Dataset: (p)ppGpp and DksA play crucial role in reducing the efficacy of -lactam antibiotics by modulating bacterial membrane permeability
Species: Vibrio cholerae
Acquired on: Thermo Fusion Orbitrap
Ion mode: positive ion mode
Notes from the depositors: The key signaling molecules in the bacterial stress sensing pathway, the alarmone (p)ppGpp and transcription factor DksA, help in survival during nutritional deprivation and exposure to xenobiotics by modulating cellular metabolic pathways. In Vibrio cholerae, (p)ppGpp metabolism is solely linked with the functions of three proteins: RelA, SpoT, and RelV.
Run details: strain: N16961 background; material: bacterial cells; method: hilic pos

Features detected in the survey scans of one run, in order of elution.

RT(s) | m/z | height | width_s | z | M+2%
132 | 660.861 | 1.3e4 | 7 | - | -
132 | 140.082 | 1.3e4 | 11 | - | -
132 | 857.576 | 1.2e4 | 18 | - | -
132 | 738.448 | 1.1e4 | 14 | - | -
132 | 616.834 | 9.0e3 | 7 | - | -
132 | 522.598 | 8.9e3 | 37 | - | -
132 | 887.455 | 8.5e3 | 14 | - | -
132 | 884.496 | 7.5e3 | 12 | - | -
132 | 126.066 | 7.1e3 | 16 | - | -
133 | 219.209 | 3.3e4 | 11 | - | -
133 | 650.396 | 2.9e4 | 14 | 2 | -
133 | 288.290 | 2.9e4 | 11 | - | -
133 | 672.409 | 2.2e4 | 19 | 2 | -
133 | 270.316 | 2.0e4 | 7 | - | -
133 | 864.528 | 1.6e4 | 7 | - | -
133 | 880.502 | 1.6e4 | 9 | - | -
133 | 170.854 | 1.6e4 | 18 | - | -
133 | 843.599 | 1.4e4 | 9 | - | -
133 | 866.526 | 1.2e4 | 16 | - | -
133 | 200.201 | 1.2e4 | 9 | - | -
133 | 863.567 | 1.1e4 | 18 | - | -
133 | 175.133 | 1.1e4 | 116 | - | -
133 | 882.499 | 1.1e4 | 16 | - | -
133 | 638.847 | 1.0e4 | 11 | - | -
133 | 885.457 | 1.0e4 | 16 | - | -
133 | 594.821 | 9.9e3 | 12 | - | -
133 | 901.431 | 9.3e3 | 16 | - | -
133 | 216.196 | 8.7e3 | 7 | - | -
133 | 889.452 | 8.6e3 | 12 | - | -
133 | 906.387 | 8.6e3 | 14 | - | -
133 | 883.460 | 8.4e3 | 12 | - | -
133 | 302.746 | 7.7e3 | 30 | - | -
133 | 98.060 | 6.7e3 | 18 | - | -
135 | 302.207 | 6.5e4 | 14 | 1 | -
135 | 244.787 | 4.1e4 | 35 | - | -
135 | 460.269 | 4.0e4 | 23 | 1 | -
135 | 178.951 | 3.8e4 | 11 | - | -
135 | 246.784 | 3.8e4 | 39 | - | -
135 | 130.086 | 3.4e4 | 12 | - | -
135 | 322.714 | 3.0e4 | 40 | - | -
135 | 414.215 | 2.9e4 | 25 | - | -
135 | 116.891 | 2.8e4 | 35 | - | -
135 | 96.922 | 2.5e4 | 56 | - | -
135 | 694.422 | 2.1e4 | 12 | 2 | -
135 | 253.112 | 2.1e4 | 18 | - | -
135 | 398.644 | 1.8e4 | 14 | - | -
135 | 216.159 | 1.7e4 | 34 | - | -
135 | 466.585 | 1.5e4 | 18 | - | -
135 | 340.163 | 1.4e4 | 14 | - | -
135 | 174.185 | 1.4e4 | 9 | - | -
135 | 505.183 | 1.2e4 | 83 | - | -
135 | 124.056 | 1.2e4 | 7 | - | -
135 | 380.672 | 1.1e4 | 14 | - | -
135 | 98.919 | 1.0e4 | 28 | - | -
135 | 200.023 | 8.9e3 | 28 | - | -
135 | 878.505 | 7.6e3 | 16 | - | -
135 | 96.045 | 7.2e3 | 14 | - | -
135 | 108.081 | 7.0e3 | 19 | - | -
135 | 172.851 | 6.9e3 | 19 | - | -
135 | 267.172 | 6.5e3 | 33 | - | -
135 | 899.434 | 6.4e3 | 12 | - | -
137 | 338.688 | 6.0e4 | 18 | - | -
137 | 334.693 | 5.9e4 | 33 | - | -
137 | 320.717 | 5.0e4 | 19 | - | -
137 | 410.623 | 4.9e4 | 14 | - | -
137 | 186.828 | 4.6e4 | 21 | - | -
137 | 394.649 | 4.6e4 | 18 | - | -
137 | 264.755 | 3.9e4 | 37 | - | -
137 | 412.621 | 3.8e4 | 16 | - | -
137 | 318.720 | 3.8e4 | 19 | - | -
137 | 128.082 | 3.7e4 | 18 | - | -
137 | 470.579 | 3.7e4 | 35 | - | -
137 | 484.556 | 3.6e4 | 23 | - | -
137 | 468.582 | 3.3e4 | 33 | - | -
137 | 396.647 | 3.2e4 | 18 | - | -
137 | 486.553 | 3.0e4 | 30 | - | -
137 | 235.119 | 2.7e4 | 18 | - | -
137 | 161.995 | 2.7e4 | 7 | - | -
137 | 544.512 | 2.5e4 | 12 | - | -
137 | 125.036 | 2.5e4 | 11 | - | -
137 | 392.652 | 2.5e4 | 14 | - | -
137 | 199.951 | 2.5e4 | 9 | - | -
137 | 188.825 | 2.3e4 | 19 | - | -
137 | 340.686 | 2.2e4 | 39 | - | -
137 | 361.712 | 2.2e4 | 14 | - | -
137 | 472.576 | 2.1e4 | 37 | - | -
137 | 488.551 | 2.1e4 | 14 | - | -
137 | 414.618 | 2.1e4 | 14 | - | -
137 | 289.777 | 2.0e4 | 32 | - | -
137 | 558.489 | 1.9e4 | 12 | - | -
137 | 560.486 | 1.8e4 | 18 | - | -
137 | 562.483 | 1.8e4 | 14 | - | -
137 | 342.239 | 1.7e4 | 28 | - | -
137 | 119.060 | 1.5e4 | 11 | - | -
137 | 437.642 | 1.5e4 | 16 | - | -
137 | 716.435 | 1.4e4 | 19 | 2 | -
137 | 546.509 | 1.4e4 | 21 | - | -
137 | 620.441 | 1.3e4 | 9 | - | -
137 | 109.076 | 1.3e4 | 211 | - | -
137 | 511.575 | 1.3e4 | 11 | - | -
137 | 634.418 | 1.2e4 | 11 | - | -
137 | 497.598 | 1.2e4 | 12 | - | -
137 | 435.645 | 1.2e4 | 11 | - | -
137 | 513.572 | 1.2e4 | 9 | - | -
137 | 528.538 | 1.1e4 | 12 | - | -
137 | 616.447 | 1.0e4 | 9 | - | -
137 | 266.753 | 9.8e3 | 37 | - | -
137 | 376.678 | 9.3e3 | 12 | - | -
137 | 456.602 | 9.2e3 | 7 | - | -
137 | 255.243 | 8.9e3 | 237 | - | -
137 | 638.413 | 8.4e3 | 9 | - | -
137 | 569.534 | 8.2e3 | 9 | - | -
137 | 419.671 | 8.0e3 | 12 | - | -
137 | 530.535 | 7.3e3 | 11 | - | -
137 | 474.574 | 7.1e3 | 26 | - | -
137 | 143.082 | 6.7e3 | 11 | - | -
137 | 585.507 | 6.4e3 | 11 | - | -
137 | 218.154 | 6.3e3 | 16 | - | -
137 | 282.279 | 6.2e3 | 28 | - | -
137 | 676.403 | 6.1e3 | 7 | - | -
137 | 427.378 | 5.5e3 | 23 | - | -
139 | 114.894 | 6.6e4 | 53 | - | -
139 | 408.626 | 2.3e4 | 16 | - | -
139 | 542.514 | 1.9e4 | 14 | - | -
139 | 452.608 | 1.7e4 | 26 | - | -
139 | 482.559 | 1.5e4 | 14 | - | -
139 | 378.675 | 1.5e4 | 19 | - | -
139 | 248.781 | 1.4e4 | 39 | - | -
139 | 439.640 | 1.2e4 | 12 | - | -
139 | 277.265 | 1.2e4 | 118 | - | -
139 | 495.601 | 1.1e4 | 33 | - | -
139 | 304.743 | 1.0e4 | 16 | - | -
139 | 365.707 | 1.0e4 | 46 | - | -
139 | 324.711 | 9.5e3 | 37 | - | -
139 | 273.803 | 9.3e3 | 9 | - | -
139 | 490.548 | 8.5e3 | 11 | - | -
139 | 636.416 | 7.9e3 | 18 | - | -
139 | 349.733 | 7.5e3 | 9 | - | -
139 | 423.666 | 7.4e3 | 9 | - | -
139 | 692.377 | 7.1e3 | 12 | - | -
139 | 112.076 | 6.6e3 | 79 | - | -
141 | 195.113 | 1.4e4 | 12 | - | -
141 | 138.055 | 1.4e4 | 9 | - | -
141 | 454.605 | 1.3e4 | 35 | - | -
141 | 421.668 | 1.2e4 | 14 | - | -
141 | 927.316 | 1.0e4 | 14 | - | -
141 | 184.144 | 7.8e3 | 53 | - | -
141 | 721.507 | 7.5e3 | 18 | - | -
141 | 337.314 | 6.9e3 | 41 | - | -
141 | 611.185 | 5.9e3 | 12 | - | -
141 | 904.390 | 5.9e3 | 14 | - | -
142 | 282.120 | 6.7e4 | 14 | - | -
142 | 181.028 | 5.1e4 | 55 | - | -
142 | 218.175 | 4.6e4 | 26 | 1 | -
142 | 258.108 | 3.6e4 | 19 | - | -
142 | 230.248 | 2.5e4 | 9 | - | -
142 | 111.055 | 1.6e4 | 60 | - | -
142 | 261.037 | 1.3e4 | 9 | - | -
142 | 326.038 | 1.1e4 | 11 | - | -
142 | 297.217 | 9.8e3 | 90 | - | -
142 | 334.295 | 9.6e3 | 12 | - | -
142 | 90.055 | 8.8e3 | 11 | - | -
142 | 440.358 | 8.4e3 | 71 | - | -
142 | 409.272 | 6.9e3 | 14 | - | -
144 | 455.166 | 1.5e4 | 40 | - | -
144 | 158.013 | 1.4e4 | 55 | - | -
144 | 345.738 | 1.2e4 | 18 | - | -
144 | 137.059 | 1.2e4 | 7 | - | -
144 | 146.027 | 1.1e4 | 11 | - | -
144 | 150.077 | 9.6e3 | 12 | - | -
144 | 284.295 | 8.4e3 | 39 | - | -
144 | 482.405 | 7.9e3 | 34 | - | -
144 | 159.113 | 7.5e3 | 27 | - | -
144 | 204.196 | 7.4e3 | 7 | - | -
144 | 556.275 | 6.4e3 | 26 | - | -
144 | 146.081 | 5.6e3 | 18 | - | -
146 | 326.378 | 5.3e4 | 9 | - | -
146 | 188.092 | 1.1e4 | 14 | - | -
146 | 123.092 | 8.3e3 | 46 | - | -
146 | 298.907 | 7.1e3 | 9 | - | -
146 | 260.222 | 6.9e3 | 11 | - | -
146 | 664.457 | 6.8e3 | 26 | - | -
148 | 306.869 | 4.5e4 | 9 | - | -
148 | 222.977 | 2.5e4 | 11 | - | -
148 | 308.866 | 2.2e4 | 7 | - | -
148 | 296.910 | 1.8e4 | 11 | - | -
148 | 290.895 | 1.7e4 | 7 | - | -
148 | 280.936 | 1.1e4 | 9 | - | -
148 | 684.203 | 1.1e4 | 203 | - | -
148 | 232.936 | 8.9e3 | 7 | - | -
148 | 226.048 | 7.9e3 | 12 | - | -
149 | 258.279 | 3.7e4 | 7 | - | -
149 | 285.290 | 2.4e4 | 9 | - | -
149 | 434.313 | 2.4e4 | 25 | - | -
149 | 248.222 | 2.0e4 | 9 | - | -
149 | 370.174 | 1.3e4 | 21 | - | -
149 | 477.006 | 1.2e4 | 7 | - | -
149 | 448.254 | 1.0e4 | 88 | - | -
149 | 175.029 | 9.9e3 | 14 | - | -
149 | 396.332 | 9.7e3 | 53 | - | -
